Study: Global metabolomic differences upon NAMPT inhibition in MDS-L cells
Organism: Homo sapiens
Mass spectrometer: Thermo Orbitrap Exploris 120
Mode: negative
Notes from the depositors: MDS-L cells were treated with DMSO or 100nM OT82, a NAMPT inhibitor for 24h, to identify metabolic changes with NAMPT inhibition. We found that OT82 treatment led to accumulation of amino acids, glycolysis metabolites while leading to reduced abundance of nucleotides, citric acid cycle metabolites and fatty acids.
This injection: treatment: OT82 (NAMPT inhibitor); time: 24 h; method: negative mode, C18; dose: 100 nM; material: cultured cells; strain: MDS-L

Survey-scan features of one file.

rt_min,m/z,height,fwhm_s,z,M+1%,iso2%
1.97,287.186,7.8e4,9,-,-,-
1.97,301.202,6.2e4,3,-,-,-
1.97,173.082,4.9e4,2,-,-,-
1.97,117.020,4.1e4,7,-,-,-
1.98,415.197,1.3e5,10,-,-,-
1.98,311.150,1.0e5,2,-,-,-
1.98,355.176,9.6e4,10,-,-,-
1.98,281.139,8.5e4,6,-,-,-
1.98,529.305,7.2e4,1,-,-,-
1.98,473.239,6.2e4,16,-,-,-
1.98,485.239,5.1e4,2,-,-,-
1.98,80.002,4.6e4,2,-,-,-
1.98,376.125,3.5e4,2,-,-,-
1.98,150.002,1.9e5,2,-,-,-
1.98,223.125,9.1e4,10,-,-,-
1.98,399.202,8.1e4,10,-,-,-
1.98,463.291,7.9e4,2,-,-,-
1.98,345.228,6.4e4,6,-,-,-
1.98,269.212,5.2e4,2,-,-,-
1.99,599.320,1.7e5,1,1,29,-
1.99,421.203,1.5e5,1,-,-,-
1.99,653.301,1.2e5,2,1,52,-
1.99,216.830,9.3e4,9,-,-,-
1.99,275.114,6.2e4,3,-,-,-
1.99,177.077,5.7e4,1,-,-,-
1.99,201.906,5.1e4,8,-,-,-
1.99,121.944,4.9e4,8,-,-,-
1.99,224.122,4.7e4,2,-,-,-
1.99,237.150,4.5e4,3,-,-,-
1.99,720.497,4.1e4,2,-,-,-
1.99,463.265,1.4e5,5,2,42,-
1.99,366.217,1.3e5,2,-,-,-
1.99,397.158,1.3e5,2,-,-,-
1.99,345.192,9.3e4,16,-,-,-
1.99,291.160,8.8e4,2,-,-,-
1.99,497.129,8.4e4,12,-,-,-
1.99,739.534,6.4e4,4,-,-,-
1.99,411.242,5.1e4,1,-,-,-
1.99,465.307,4.6e4,2,-,-,-
1.99,459.260,4.6e4,4,-,-,-
1.99,135.045,4.5e4,1,-,-,-
1.99,521.219,4.4e4,3,-,-,-
1.99,373.241,4.2e4,2,-,-,-
2.00,214.833,3.1e5,8,-,-,-
2.00,295.086,1.0e5,11,-,-,-
2.00,503.108,6.2e4,6,-,-,-
2.00,219.088,5.1e4,4,-,-,-
2.00,389.218,4.9e4,5,-,-,-
2.00,197.082,3.9e4,2,-,-,-
2.00,669.297,1.1e5,2,-,-,-
2.00,357.192,1.1e5,16,-,-,-
2.00,580.362,8.8e4,6,-,-,-
2.00,387.239,6.2e4,6,-,-,-
2.00,158.871,4.4e4,2,-,-,-
2.00,521.119,4.2e4,2,-,-,-
2.00,99.020,3.6e4,1,-,-,-
2.01,152.035,1.3e5,4,-,-,-
2.01,461.239,5.6e4,8,-,-,-
2.01,778.560,5.1e4,6,-,-,-
2.01,381.232,3.7e5,2,-,-,-
2.01,165.056,2.5e5,2,-,-,-
2.01,180.957,1.6e5,12,-,-,-
2.01,353.215,1.4e5,3,-,-,-
2.01,315.064,8.2e4,2,-,-,-
2.01,435.252,8.1e4,2,-,-,-
2.01,199.098,5.1e4,5,-,-,-
2.01,524.299,4.5e4,2,-,-,-
2.01,253.217,4.4e4,2,-,-,-
2.01,343.231,4.3e4,3,-,-,-
2.01,447.224,4.0e4,2,-,-,-
2.01,225.796,3.5e5,9,-,-,-
2.01,136.863,1.8e5,2,-,-,-
2.01,748.569,1.7e5,12,1,28,-
2.01,251.060,1.2e5,2,-,-,-
2.01,481.246,5.9e4,4,-,-,-
2.01,429.249,4.4e4,4,-,-,-
2.01,743.542,4.3e4,2,-,-,-
2.01,205.087,4.1e4,2,-,-,-
2.02,425.258,2.0e5,2,-,-,-
2.02,321.211,1.8e5,2,-,-,-
2.02,175.076,1.2e5,3,-,-,-
2.02,193.062,6.4e4,1,-,-,-
2.02,528.310,6.3e4,2,-,-,-
2.02,427.234,6.2e4,6,-,-,-
2.02,312.731,5.4e4,4,-,-,-
2.02,469.245,4.8e4,1,-,-,-
2.02,441.213,4.6e4,4,-,-,-
2.02,269.176,4.1e4,2,-,-,-
2.02,199.061,3.9e4,4,-,-,-
2.02,149.945,2.2e5,11,-,-,-
2.02,227.794,9.1e4,8,-,-,-
2.02,305.082,8.0e4,2,-,-,-
2.02,413.218,7.3e4,13,-,-,-
2.02,95.025,6.4e4,3,-,-,-
2.02,191.071,5.9e4,4,-,-,-
2.02,470.287,5.4e4,4,-,-,-
2.02,253.145,5.3e4,6,-,-,-
2.02,128.960,5.3e4,4,-,-,-
2.02,349.091,5.2e4,4,-,-,-
2.02,97.041,5.1e4,4,-,-,-
